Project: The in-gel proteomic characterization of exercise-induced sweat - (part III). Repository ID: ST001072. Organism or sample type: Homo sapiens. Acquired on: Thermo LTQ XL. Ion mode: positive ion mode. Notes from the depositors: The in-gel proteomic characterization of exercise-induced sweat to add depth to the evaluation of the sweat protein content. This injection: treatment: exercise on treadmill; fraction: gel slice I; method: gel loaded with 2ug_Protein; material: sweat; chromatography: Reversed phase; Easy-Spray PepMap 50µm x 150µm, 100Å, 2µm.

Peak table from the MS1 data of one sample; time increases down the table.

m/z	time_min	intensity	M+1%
738.038	33.45	4.2e6	12
738.373	33.45	2.7e6	7
738.707	33.45	1.4e6	4
1107.056	33.45	6.6e5	15
732.364	33.45	4.0e5	-
732.698	33.45	2.2e5	-
1120.560	33.45	1.5e5	-
763.354	33.45	9.7e4	91
587.609	33.45	9.0e4	67
711.337	33.45	9.0e4	-
646.315	33.45	7.2e4	-
883.892	33.56	2.4e6	-
705.129	33.56	3.4e5	-
704.929	33.56	2.6e5	12
705.330	33.56	2.3e5	-
704.728	33.56	2.1e5	30
705.530	33.56	1.3e5	-
587.775	33.56	1.1e5	54
743.712	33.56	1.1e5	-
926.920	33.56	6.6e4	-
632.313	33.66	8.7e4	-
897.908	33.77	3.6e7	91
777.386	33.77	2.9e6	41
890.470	33.77	1.4e6	42
908.898	33.77	1.4e6	108
690.354	33.77	1.0e6	-
1003.553	33.77	8.5e5	-
905.345	33.77	7.6e5	-
916.880	33.77	7.6e5	77
1018.430	33.77	7.3e5	-
447.254	33.77	6.4e5	-
890.901	33.77	5.7e5	82
792.262	33.77	5.1e5	-
633.333	33.77	3.4e5	-
599.275	33.77	3.1e5	-
862.892	33.77	2.7e5	-
747.047	33.77	2.1e5	82
907.346	33.77	1.1e5	-
766.356	33.77	1.0e5	-
881.161	33.77	9.1e4	-
